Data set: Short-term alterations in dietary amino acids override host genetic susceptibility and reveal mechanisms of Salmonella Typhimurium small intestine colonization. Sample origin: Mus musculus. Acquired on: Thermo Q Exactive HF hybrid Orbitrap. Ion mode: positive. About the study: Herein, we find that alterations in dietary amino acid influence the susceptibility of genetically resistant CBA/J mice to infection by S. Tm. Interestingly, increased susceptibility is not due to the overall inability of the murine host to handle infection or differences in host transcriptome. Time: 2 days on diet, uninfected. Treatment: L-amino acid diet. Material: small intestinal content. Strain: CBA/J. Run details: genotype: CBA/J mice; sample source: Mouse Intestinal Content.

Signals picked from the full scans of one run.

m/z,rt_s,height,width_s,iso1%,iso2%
350.2172,77,8.8e5,6,-,-
288.1805,77,7.5e5,6,21,-
390.2120,77,7.5e5,7,-,-
367.2842,77,5.9e5,4,-,-
568.3328,77,5.3e5,6,-,-
584.3276,77,5.2e5,6,-,-
307.3035,77,5.1e5,4,-,-
490.2645,77,4.0e5,7,-,-
289.2737,77,2.5e6,4,18,-
350.3264,77,1.5e6,4,25,13
111.0804,77,1.3e6,6,-,-
396.2228,77,1.3e6,5,-,-
364.1964,77,1.2e6,6,16,-
448.2540,77,1.1e6,6,23,-
376.1965,77,7.3e5,7,-,-
478.2646,77,6.3e5,7,-,-
432.2591,77,6.1e5,7,-,-
195.1381,77,5.4e5,7,-,-
121.1011,77,5.0e5,11,-,-
311.1852,77,4.2e5,5,-,-
404.2641,77,4.2e5,7,-,-
580.3327,77,4.2e5,6,-,-
295.2268,77,4.1e5,6,-,-
536.3065,77,3.8e5,8,-,-
360.2379,77,3.8e5,7,-,-
482.2595,77,1.8e6,4,-,-
360.2015,77,6.1e5,6,-,-
332.2794,77,5.9e5,4,-,-
374.2172,77,5.2e5,7,-,-
438.2333,77,4.8e5,10,-,-
333.2998,77,4.5e5,4,-,-
478.3010,77,4.4e5,7,-,-
91.0545,77,4.1e5,9,-,-
318.1911,78,3.4e6,5,18,-
404.2067,78,3.1e6,4,27,-
306.3002,78,2.6e6,4,-,-
380.2277,78,2.3e6,5,-,-
387.1801,78,2.3e6,4,26,-
306.1910,78,1.4e6,5,16,-
198.1853,78,1.2e6,4,14,-
348.2016,78,1.2e6,6,-,-
99.0442,78,1.1e6,7,-,-
432.2380,78,1.1e6,4,33,97
464.2490,78,9.2e5,6,20,-
422.2383,78,8.7e5,7,-,-
522.2909,78,8.7e5,6,29,-
450.2333,78,6.8e5,6,-,-
354.3365,78,6.4e5,4,31,-
556.2964,78,5.8e5,5,-,-
404.2278,78,5.5e5,7,-,-
158.1540,78,5.2e5,4,-,-
538.2859,78,5.2e5,6,-,-
302.1961,78,5.0e5,8,-,-
434.2748,78,4.7e5,8,-,-
520.2752,78,4.5e5,5,-,-
157.0860,78,4.4e5,7,-,-
496.2751,78,4.2e5,8,-,-
647.2346,78,4.1e5,4,-,-
502.3737,78,4.0e5,4,-,-
244.1544,78,3.8e5,5,-,-
431.2177,78,3.8e5,3,-,-
392.2277,78,2.9e6,5,21,-
466.2647,78,1.9e6,5,21,-
315.1338,78,1.1e6,4,-,-
410.2382,78,7.6e5,11,18,-
209.1537,78,7.4e5,5,-,-
506.2960,78,6.7e5,6,-,-
137.0962,78,6.6e5,8,-,-
394.2435,78,5.3e5,8,-,-
271.1539,78,4.6e5,7,-,-
546.4000,78,4.4e5,4,33,-
179.1067,78,4.3e5,10,-,-
332.1702,78,4.2e5,8,-,-
596.3278,78,4.1e5,6,-,-
424.2175,78,4.0e5,7,-,-
256.2271,78,3.9e5,5,-,-
123.0804,78,2.0e6,11,-,-
95.0858,78,1.2e6,8,-,-
450.2696,78,1.0e6,6,27,-
470.2596,78,6.1e5,4,-,-
153.0911,78,5.9e5,7,-,-
109.1011,78,5.6e5,13,-,-
431.3843,78,5.4e5,5,-,-
171.1016,78,5.3e5,7,-,-
590.4263,78,4.5e5,4,36,-
208.1697,78,4.2e5,5,-,-
346.1859,78,4.0e5,8,-,-
468.3895,78,4.0e5,5,-,-
483.2633,78,3.9e5,4,-,-
512.4158,78,3.8e5,5,-,-
410.2207,78,3.8e5,5,-,-
454.2646,78,1.5e6,5,21,-
113.0596,78,1.1e6,7,-,-
364.2327,78,1.1e6,14,-,-
540.3015,78,7.5e5,5,28,-
255.1591,78,6.5e5,5,-,-
528.3013,78,5.7e5,6,34,-
628.1946,78,5.2e5,5,-,-
406.2068,78,5.1e5,7,-,-
438.3784,78,5.0e5,4,-,-
